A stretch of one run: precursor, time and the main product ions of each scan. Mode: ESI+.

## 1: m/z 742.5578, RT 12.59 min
# ABUNDANT (above 30% of base peak)
184.072
# LESS ABUNDANT (5-30%)
603.532, 599.491, 550.482, 185.078

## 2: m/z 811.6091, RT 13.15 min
# ABUNDANT (above 30% of base peak)
184.074
# LESS ABUNDANT (5-30%)
811.608, 185.076
# LOW ABUNDANCE (below 5%)
808.579, 807.578, 264.263, 125.001

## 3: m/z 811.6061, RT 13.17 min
# ABUNDANT (above 30% of base peak)
184.072
# LESS ABUNDANT (5-30%)
811.606, 808.573, 807.579, 185.076
# LOW ABUNDANCE (below 5%)
809.592, 265.273, 186.077, 146.981, 124.999

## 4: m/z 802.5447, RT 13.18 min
# ABUNDANT (above 30% of base peak)
184.073
# LESS ABUNDANT (5-30%)
339.278, 185.076, 146.983, 125.001
# LOW ABUNDANCE (below 5%)
802.538

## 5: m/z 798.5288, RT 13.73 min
# ABUNDANT (above 30% of base peak)
195.001, 184.071
# LESS ABUNDANT (5-30%)
796.606, 795.603, 341.289, 185.074, 146.980, 125.001, 104.111
# LOW ABUNDANCE (below 5%)
655.566

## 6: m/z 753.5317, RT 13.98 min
# ABUNDANT (above 30% of base peak)
184.073
# LESS ABUNDANT (5-30%)
185.077
# LOW ABUNDANCE (below 5%)
749.514, 146.983, 124.999

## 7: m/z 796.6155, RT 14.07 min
# ABUNDANT (above 30% of base peak)
184.072
# LESS ABUNDANT (5-30%)
794.596, 605.536, 604.542, 603.536, 339.289, 265.252, 198.969, 195.003, 185.073, 146.979, 125.001, 95.087
# LOW ABUNDANCE (below 5%)
123.119

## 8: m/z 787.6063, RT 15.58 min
# ABUNDANT (above 30% of base peak)
184.073
# LESS ABUNDANT (5-30%)
787.604, 784.580, 783.574, 185.077
# LOW ABUNDANCE (below 5%)
125.001, 104.109

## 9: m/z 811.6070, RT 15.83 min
# ABUNDANT (above 30% of base peak)
184.074
# LESS ABUNDANT (5-30%)
811.604, 808.585, 807.570, 185.077, 125.000
# LOW ABUNDANCE (below 5%)
809.593, 186.077

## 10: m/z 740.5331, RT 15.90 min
# ABUNDANT (above 30% of base peak)
184.073
# LESS ABUNDANT (5-30%)
740.540, 737.580, 736.570, 603.534, 602.533, 601.519, 600.520, 599.501, 186.075, 185.074, 125.000
# LOW ABUNDANCE (below 5%)
146.983

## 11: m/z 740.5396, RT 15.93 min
# ABUNDANT (above 30% of base peak)
184.073
# LESS ABUNDANT (5-30%)
740.540, 737.570, 736.585, 725.571, 602.529, 601.519, 600.486, 599.495, 306.279, 265.256, 186.076, 185.079, 121.098

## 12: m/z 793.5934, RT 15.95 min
# ABUNDANT (above 30% of base peak)
184.074
# LESS ABUNDANT (5-30%)
793.583, 790.568, 651.537, 605.556, 603.536, 185.077, 146.980
# LOW ABUNDANCE (below 5%)
337.283

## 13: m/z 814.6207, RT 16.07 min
# ABUNDANT (above 30% of base peak)
184.071
# LESS ABUNDANT (5-30%)
812.611, 811.600, 810.590, 185.073
# LOW ABUNDANCE (below 5%)
812.534, 186.073

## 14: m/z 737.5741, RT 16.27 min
# ABUNDANT (above 30% of base peak)
184.072
# LESS ABUNDANT (5-30%)
735.571, 734.567, 733.559, 185.075
# LOW ABUNDANCE (below 5%)
186.076, 125.001

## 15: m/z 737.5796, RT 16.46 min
# ABUNDANT (above 30% of base peak)
184.072
# LESS ABUNDANT (5-30%)
735.569, 734.564, 733.556, 186.076, 185.076
# LOW ABUNDANCE (below 5%)
124.999

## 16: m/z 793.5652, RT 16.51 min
# ABUNDANT (above 30% of base peak)
184.071
# LESS ABUNDANT (5-30%)
791.550, 790.561, 789.604, 734.544, 733.556, 732.537, 651.518, 605.552, 341.300, 185.072, 124.997
# LOW ABUNDANCE (below 5%)
793.570

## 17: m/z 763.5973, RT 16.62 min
# ABUNDANT (above 30% of base peak)
760.581, 184.073
# LESS ABUNDANT (5-30%)
761.589, 759.572, 185.075
# LOW ABUNDANCE (below 5%)
763.592, 186.076, 125.000

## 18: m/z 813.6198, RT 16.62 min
# ABUNDANT (above 30% of base peak)
184.072
# LESS ABUNDANT (5-30%)
811.587, 810.594, 809.586, 185.074
# LOW ABUNDANCE (below 5%)
813.621, 628.538, 627.541, 341.299, 125.000

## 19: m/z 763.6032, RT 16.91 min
# ABUNDANT (above 30% of base peak)
184.073
# LESS ABUNDANT (5-30%)
761.586, 760.582, 759.573, 186.078, 185.075
# LOW ABUNDANCE (below 5%)
125.000

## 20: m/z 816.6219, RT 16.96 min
# ABUNDANT (above 30% of base peak)
184.072
# LESS ABUNDANT (5-30%)
814.627, 814.542, 813.604, 812.666, 812.602, 812.538, 760.560, 759.567, 758.570, 629.536, 627.531, 186.076, 185.072

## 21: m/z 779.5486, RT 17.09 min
# ABUNDANT (above 30% of base peak)
184.072
# LESS ABUNDANT (5-30%)
721.473, 598.487, 597.484, 146.981
# LOW ABUNDANCE (below 5%)
723.498, 722.479, 599.496, 577.514, 576.507, 575.500, 185.074

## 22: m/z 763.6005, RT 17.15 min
# ABUNDANT (above 30% of base peak)
184.074
# LESS ABUNDANT (5-30%)
760.582, 759.574, 186.078, 185.077, 125.000
# LOW ABUNDANCE (below 5%)
761.583

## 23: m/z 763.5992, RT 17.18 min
# ABUNDANT (above 30% of base peak)
184.073
# LESS ABUNDANT (5-30%)
761.589, 760.580, 759.572, 186.077, 185.077
# LOW ABUNDANCE (below 5%)
763.607, 754.516, 577.523, 125.001, 98.986

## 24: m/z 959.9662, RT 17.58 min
# ABUNDANT (above 30% of base peak)
959.968, 922.012
# LESS ABUNDANT (5-30%)
944.990, 943.988, 924.016, 923.010, 248.898, 162.007, 159.968, 141.956, 125.987, 124.088, 113.964, 97.971

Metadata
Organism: Homo sapiens
Mass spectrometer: maXis
Study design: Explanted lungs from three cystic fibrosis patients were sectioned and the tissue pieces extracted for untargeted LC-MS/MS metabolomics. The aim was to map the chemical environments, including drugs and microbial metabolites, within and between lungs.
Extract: ethyl acetate:methanol:water 2:2:1
Clinical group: cystic fibrosis
Material: lung tissue
Project: Cystic Fibrosis Human lung tissue
